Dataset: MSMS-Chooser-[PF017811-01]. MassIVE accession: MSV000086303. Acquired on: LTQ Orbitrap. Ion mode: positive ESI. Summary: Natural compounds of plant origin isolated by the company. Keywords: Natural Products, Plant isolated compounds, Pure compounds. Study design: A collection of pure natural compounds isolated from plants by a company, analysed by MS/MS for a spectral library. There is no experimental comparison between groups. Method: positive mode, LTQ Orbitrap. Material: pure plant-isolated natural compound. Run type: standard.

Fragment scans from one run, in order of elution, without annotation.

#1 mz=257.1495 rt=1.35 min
mz = np.array([61.0113, 79.0216, 89.9400, 90.9480, 134.9559, 150.9509, 152.9665, 168.9613, 178.9457, 196.9563, 239.1385, 257.1490])
intensity = np.array([8, 8, 7, 5, 97, 73, 48, 19, 66, 100, 6, 18])

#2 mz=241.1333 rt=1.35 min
mz = np.array([84.9600, 102.9703, 162.9734, 169.0758, 180.9838, 198.9944, 241.1332])
intensity = np.array([100, 8, 48, 4, 85, 10, 12])

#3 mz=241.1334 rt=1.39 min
mz = np.array([84.9600, 102.9701, 162.9734, 180.9839, 198.9944, 241.1332])
intensity = np.array([100, 8, 47, 86, 10, 6])

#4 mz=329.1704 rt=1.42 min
mz = np.array([54.0078, 83.8734, 98.9842, 123.0876, 236.9927, 237.1228, 247.2179, 269.1279, 311.1371, 329.1733])
intensity = np.array([4, 4, 11, 4, 5, 6, 5, 7, 27, 100])

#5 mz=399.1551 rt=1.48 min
mz = np.array([149.0428, 235.0861, 265.1328, 265.1606, 335.1355, 353.1493, 381.1433, 399.1494])
intensity = np.array([6, 9, 100, 7, 5, 6, 16, 54])

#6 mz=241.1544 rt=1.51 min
mz = np.array([84.9600, 102.9702, 162.9733, 180.9839, 198.9943, 241.1542])
intensity = np.array([100, 9, 49, 89, 11, 7])

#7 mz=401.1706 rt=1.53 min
mz = np.array([58.0100, 212.8266, 237.1022, 267.1485, 341.1831, 355.1619, 383.1594])
intensity = np.array([4, 4, 15, 100, 5, 9, 20])

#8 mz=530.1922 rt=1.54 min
mz = np.array([91.9856, 107.0405, 146.0597, 148.0390, 158.0600, 164.0700, 169.7923, 176.2172, 194.0458, 530.1902])
intensity = np.array([7, 6, 11, 14, 11, 9, 7, 7, 8, 100])

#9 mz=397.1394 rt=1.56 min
mz = np.array([148.0391, 185.0697, 222.1129, 235.0872, 251.0813, 251.1184, 262.1101, 279.1120, 280.1198, 281.1281, 291.1124, 319.1060, 379.1284, 397.1365])
intensity = np.array([5, 4, 6, 7, 26, 9, 6, 6, 4, 10, 20, 3, 29, 100])

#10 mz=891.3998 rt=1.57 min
mz = np.array([127.8514, 276.1198, 403.1600, 421.1734, 439.1819, 457.1940, 471.7357])
intensity = np.array([7, 69, 18, 56, 32, 100, 7])

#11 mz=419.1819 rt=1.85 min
mz = np.array([130.0655, 158.0605, 160.0762, 213.1020, 224.0924, 249.1407, 256.1193, 267.1490, 353.1874, 365.1873, 375.1583, 383.1962, 401.2076])
intensity = np.array([9, 8, 7, 55, 13, 7, 7, 77, 4, 5, 8, 100, 32])

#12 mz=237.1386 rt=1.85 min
mz = np.array([61.0111, 72.9374, 90.9476, 92.0047, 105.9169, 117.9166, 118.9245, 133.9474, 135.9268, 136.9353, 151.9581, 195.9484, 213.9583, 237.1378])
intensity = np.array([6, 4, 6, 6, 8, 4, 10, 3, 5, 5, 9, 13, 9, 100])

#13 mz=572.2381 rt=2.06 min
mz = np.array([263.8226, 311.1140, 321.1443, 405.1829, 423.1936, 537.2264, 554.2248, 572.2377])
intensity = np.array([5, 6, 6, 14, 20, 8, 14, 100])

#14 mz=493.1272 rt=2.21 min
mz = np.array([92.0119, 184.0630, 185.0705, 198.0788, 210.0789, 213.0656, 231.0778, 339.7143, 372.7162, 378.1211, 379.1283, 395.1239, 396.1316, 419.0757])
intensity = np.array([8, 47, 100, 30, 7, 42, 9, 6, 7, 9, 7, 12, 39, 8])

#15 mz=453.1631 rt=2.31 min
mz = np.array([134.1342, 156.8666, 193.9254, 210.1119, 319.1817, 349.8709, 393.1393, 415.2184, 421.1369, 435.2282, 439.1137, 453.1599])
intensity = np.array([4, 4, 4, 3, 12, 4, 6, 4, 18, 5, 4, 100])

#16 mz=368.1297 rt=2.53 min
mz = np.array([156.0804, 169.0745, 197.1067, 198.1102, 251.1534, 252.1567, 261.1013, 262.1047, 290.0992, 322.1256, 350.1204, 368.1294])
intensity = np.array([7, 4, 100, 57, 55, 45, 5, 20, 18, 8, 44, 11])

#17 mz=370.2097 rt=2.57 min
mz = np.array([75.0447, 84.9604, 92.0100, 197.1078, 198.1110, 199.1140, 204.9340, 232.9271, 250.9384, 252.1577, 253.1595, 292.9327, 310.9427, 370.2120])
intensity = np.array([4, 4, 4, 4, 8, 5, 6, 20, 18, 5, 4, 9, 6, 100])

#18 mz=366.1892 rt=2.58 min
mz = np.array([182.0824, 183.0876, 196.0952, 197.1068, 208.0947, 221.1065, 249.1373, 250.1416, 251.1534, 261.1011, 289.0948, 306.1691, 349.1175, 366.1887])
intensity = np.array([2, 2, 1, 20, 1, 2, 2, 4, 13, 1, 1, 1, 3, 100])

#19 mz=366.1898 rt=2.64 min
mz = np.array([100.0667, 124.0633, 197.1065, 208.0937, 210.2585, 251.1545, 366.1890])
intensity = np.array([3, 3, 18, 6, 4, 11, 100])

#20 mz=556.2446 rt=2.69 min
mz = np.array([148.0387, 158.0598, 176.0706, 222.1130, 235.1202, 317.8560, 349.1539, 369.1411, 381.1811, 383.1599, 397.1753, 492.1919, 524.2180, 556.2441])
intensity = np.array([10, 7, 8, 10, 9, 6, 5, 5, 5, 6, 9, 18, 12, 100])

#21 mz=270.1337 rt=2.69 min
mz = np.array([111.0430, 126.0536, 136.0744, 139.0739, 154.0847, 164.0685, 166.0838, 168.1002, 182.0795, 196.0948, 210.1101, 238.1049, 242.1360, 270.1303])
intensity = np.array([6, 6, 13, 20, 6, 16, 5, 100, 8, 17, 13, 15, 14, 12])

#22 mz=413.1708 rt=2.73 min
mz = np.array([123.0790, 170.0580, 185.0687, 197.0687, 213.0635, 251.1149, 279.1095, 307.1042, 335.1342, 363.1294, 367.1620, 381.1397, 395.1561, 413.1660])
intensity = np.array([22, 11, 10, 82, 14, 32, 19, 10, 26, 17, 11, 21, 46, 100])

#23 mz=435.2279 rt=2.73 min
mz = np.array([236.0915, 261.0997, 265.1304, 290.1389, 291.1447, 319.1768, 359.1349, 405.1762, 406.1840, 417.1367, 435.2228])
intensity = np.array([19, 4, 28, 4, 3, 61, 4, 4, 42, 6, 100])

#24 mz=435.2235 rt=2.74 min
mz = np.array([236.0935, 261.1011, 265.1329, 289.1325, 290.1415, 291.1485, 319.1797, 359.1372, 405.1814, 406.1874, 417.1409, 435.2266])
intensity = np.array([19, 4, 28, 3, 4, 4, 58, 5, 4, 46, 8, 100])

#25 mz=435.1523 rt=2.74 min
mz = np.array([236.0934, 261.0997, 265.1327, 290.1407, 291.1479, 319.1795, 359.1363, 405.1809, 406.1873, 417.1411, 435.1526])
intensity = np.array([29, 5, 48, 7, 8, 100, 10, 6, 70, 16, 39])

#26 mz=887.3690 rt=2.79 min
mz = np.array([198.0526, 280.1153, 455.1783])
intensity = np.array([13, 28, 100])

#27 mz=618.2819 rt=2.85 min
mz = np.array([92.0105, 188.8823, 273.1019, 301.0976, 329.0915, 333.1241, 393.1438])
intensity = np.array([5, 4, 11, 8, 44, 5, 100])

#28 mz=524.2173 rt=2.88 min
mz = np.array([199.9038, 221.2681, 319.1433, 347.1388, 361.8366, 379.1660, 524.2159])
intensity = np.array([4, 4, 10, 15, 4, 11, 100])

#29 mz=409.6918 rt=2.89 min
mz = np.array([130.0650, 158.0598, 159.0628, 233.8823, 240.0259, 305.0914, 306.8440, 400.6845, 401.1867, 409.6898])
intensity = np.array([46, 100, 11, 5, 5, 13, 5, 53, 22, 15])

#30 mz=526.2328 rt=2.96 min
mz = np.array([92.0046, 158.0596, 183.0915, 185.1057, 224.0934, 237.1015, 291.1458, 293.1632, 313.0962, 321.1588, 349.1537, 356.1387, 381.1801, 526.2322])
intensity = np.array([3, 3, 3, 3, 2, 3, 2, 2, 2, 4, 33, 32, 31, 100])

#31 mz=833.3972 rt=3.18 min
mz = np.array([86.0602, 160.0753, 201.1015, 213.1014, 226.1413, 235.1090, 238.1432, 285.1587, 401.2059, 576.2692, 833.3949])
intensity = np.array([13, 4, 6, 5, 7, 4, 8, 13, 100, 5, 41])

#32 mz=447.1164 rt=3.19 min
mz = np.array([105.0533, 371.0971, 403.1265, 419.1168, 447.1164])
intensity = np.array([5, 11, 23, 12, 100])

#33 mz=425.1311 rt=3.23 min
mz = np.array([91.0544, 123.0800, 151.0754, 166.0862, 188.0345, 277.0979, 305.0930, 317.0928, 320.0789, 321.1223, 337.1184, 349.1183, 365.1131, 381.1446])
intensity = np.array([10, 41, 41, 44, 12, 19, 11, 10, 17, 20, 15, 100, 11, 64])

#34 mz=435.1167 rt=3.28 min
mz = np.array([54.9099, 73.0652, 84.9318, 92.0046, 299.2410])
intensity = np.array([34, 43, 46, 100, 52])

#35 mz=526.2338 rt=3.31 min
mz = np.array([92.0042, 185.1072, 296.8247, 349.1539, 356.1393, 381.1792, 438.4830, 526.2316])
intensity = np.array([6, 9, 4, 15, 29, 11, 4, 100])

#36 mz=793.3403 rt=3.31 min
mz = np.array([139.8221, 185.0701, 273.1007, 301.0960, 329.0912, 333.1231, 393.1435, 427.4951, 522.3616, 793.3469])
intensity = np.array([4, 6, 11, 9, 62, 4, 100, 4, 4, 11])

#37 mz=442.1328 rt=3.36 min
mz = np.array([188.0340, 189.0372, 199.0500, 200.0531, 215.0443, 217.0604, 218.0637, 232.1187, 360.1727, 410.1062])
intensity = np.array([57, 48, 100, 95, 9, 88, 90, 10, 8, 24])

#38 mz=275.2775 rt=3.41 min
mz = np.array([57.0705, 70.0654, 88.0762, 92.0043, 94.9258, 102.0910, 106.0860, 133.1744, 215.9534, 257.2679, 275.2769])
intensity = np.array([5, 6, 8, 9, 4, 6, 10, 5, 6, 11, 100])

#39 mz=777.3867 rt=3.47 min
mz = np.array([92.0106, 148.0391, 176.0704, 180.1377, 204.1012, 236.1284, 238.1425, 264.1591, 379.1620, 387.1895, 403.2012, 411.1891, 413.2056, 777.3842])
intensity = np.array([7, 9, 10, 6, 6, 7, 6, 53, 6, 18, 16, 21, 9, 100])

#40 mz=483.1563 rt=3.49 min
mz = np.array([88.0921, 183.0917, 265.1330, 381.1810, 405.1786, 483.1553])
intensity = np.array([6, 43, 21, 19, 53, 100])

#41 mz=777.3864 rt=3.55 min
mz = np.array([92.0051, 132.0808, 148.0386, 176.0705, 204.1018, 236.1292, 264.1590, 379.1638, 411.1926, 413.2071, 587.8364, 614.3049, 696.2844, 777.3843])
intensity = np.array([6, 6, 16, 9, 13, 10, 60, 10, 36, 9, 5, 6, 6, 100])

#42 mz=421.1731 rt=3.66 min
mz = np.array([54.9311, 92.0107, 210.0517, 234.1096, 251.7144, 377.1843, 421.1766])
intensity = np.array([3, 8, 6, 10, 5, 11, 100])

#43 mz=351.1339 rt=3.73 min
mz = np.array([143.9563, 147.0454, 196.7648, 273.9261, 291.0783, 291.1116, 323.8092])
intensity = np.array([6, 5, 6, 11, 8, 100, 6])

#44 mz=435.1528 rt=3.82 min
mz = np.array([92.0108, 103.0283, 165.8821, 199.0866, 221.0688, 435.1513])
intensity = np.array([8, 5, 5, 11, 18, 100])

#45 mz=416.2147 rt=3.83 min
mz = np.array([63.9220, 75.9734, 84.0168, 108.9833, 119.0852, 120.0887, 136.0840, 154.9830, 158.0599, 159.0626, 233.2260, 257.8350, 342.3964])
intensity = np.array([5, 6, 7, 7, 100, 54, 8, 8, 12, 11, 7, 7, 8])

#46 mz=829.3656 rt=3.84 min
mz = np.array([62.9066, 77.9834, 92.0039, 113.8589, 166.0859, 180.1005, 200.0701, 290.1277, 347.1379, 365.1488, 397.1746, 415.1850, 577.7255, 610.7075])
intensity = np.array([7, 8, 13, 7, 20, 15, 100, 9, 8, 31, 11, 54, 9, 8])

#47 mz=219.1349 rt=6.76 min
mz = np.array([61.0111, 72.9375, 79.0216, 89.9400, 90.9480, 107.9501, 133.9588, 134.9557, 150.9507, 152.9662, 168.9612, 178.9455, 195.9594, 196.9561])
intensity = np.array([11, 4, 9, 6, 4, 5, 19, 100, 76, 46, 27, 38, 6, 66])

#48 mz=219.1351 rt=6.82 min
mz = np.array([61.0111, 72.9375, 79.0217, 89.9401, 133.9590, 134.9558, 150.9508, 152.9666, 168.9611, 177.9489, 178.9457, 192.9622, 195.9587, 196.9560])
intensity = np.array([9, 5, 10, 7, 21, 100, 73, 58, 19, 4, 45, 7, 7, 66])

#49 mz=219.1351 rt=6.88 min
mz = np.array([61.0112, 79.0217, 89.9400, 90.9478, 133.9586, 134.9558, 150.9509, 152.9665, 168.9610, 177.9489, 178.9458, 192.9614, 195.9593, 196.9561])
intensity = np.array([9, 12, 5, 5, 15, 100, 71, 44, 23, 5, 40, 5, 5, 63])

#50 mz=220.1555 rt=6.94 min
mz = np.array([61.0113, 72.9375, 79.0215, 89.9400, 90.9478, 134.9559, 150.9509, 152.9664, 168.9612, 175.9822, 178.9456, 179.0925, 192.9617, 196.9562])
intensity = np.array([12, 9, 9, 6, 7, 100, 85, 54, 25, 4, 48, 4, 5, 79])

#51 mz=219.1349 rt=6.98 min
mz = np.array([61.0111, 72.9375, 79.0214, 89.9401, 90.9478, 133.9590, 134.9558, 150.9506, 152.9662, 168.9614, 178.9457, 192.9614, 196.9561, 219.1349])
intensity = np.array([16, 7, 8, 13, 9, 15, 100, 88, 48, 28, 52, 11, 77, 10])

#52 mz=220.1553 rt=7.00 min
mz = np.array([61.0112, 72.9374, 79.0214, 89.9402, 90.9478, 134.9559, 137.0816, 150.9508, 152.9664, 168.9608, 178.9454, 179.0928, 192.9617, 196.9563])
intensity = np.array([13, 8, 7, 7, 6, 100, 7, 81, 56, 24, 46, 6, 8, 66])

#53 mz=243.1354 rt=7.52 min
mz = np.array([107.0614, 120.0551, 161.0818, 179.0920, 202.1082, 220.1190, 220.8552, 243.1346])
intensity = np.array([5, 11, 100, 13, 96, 31, 6, 15])

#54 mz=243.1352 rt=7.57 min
mz = np.array([120.0557, 129.1348, 161.0820, 202.1087, 220.1186, 243.1354])
intensity = np.array([12, 7, 83, 100, 31, 7])

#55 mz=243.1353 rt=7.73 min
mz = np.array([60.0460, 91.9087, 124.9606, 161.0820, 179.0926, 202.1082, 220.1184, 236.0998, 243.1347])
intensity = np.array([5, 6, 6, 100, 12, 96, 38, 7, 19])

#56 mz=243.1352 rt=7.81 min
mz = np.array([62.0478, 120.0556, 129.1088, 161.0818, 179.0922, 202.1083, 220.1189, 243.1349])
intensity = np.array([4, 10, 5, 82, 11, 100, 31, 21])

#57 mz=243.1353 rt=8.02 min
mz = np.array([120.0555, 125.1695, 161.0820, 179.0921, 202.1084, 220.1198, 230.8483, 243.1357])
intensity = np.array([9, 5, 100, 14, 88, 35, 5, 16])

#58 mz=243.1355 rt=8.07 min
mz = np.array([120.0556, 161.0820, 179.0924, 202.1083, 220.1189, 243.1343])
intensity = np.array([10, 85, 13, 100, 31, 19])

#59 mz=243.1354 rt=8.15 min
mz = np.array([79.0297, 92.0107, 120.0554, 121.0629, 161.0818, 179.0921, 202.1082, 214.7855, 220.1190, 229.2349, 243.1349])
intensity = np.array([5, 8, 10, 4, 100, 11, 78, 5, 32, 6, 19])

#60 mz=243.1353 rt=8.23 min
mz = np.array([120.0555, 161.0822, 179.0922, 202.1084, 220.1186, 243.1357])
intensity = np.array([6, 100, 12, 100, 32, 19])

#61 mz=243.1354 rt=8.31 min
mz = np.array([120.0554, 161.0820, 179.0918, 202.1082, 208.9362, 220.1192, 243.1357])
intensity = np.array([12, 94, 12, 100, 6, 36, 16])
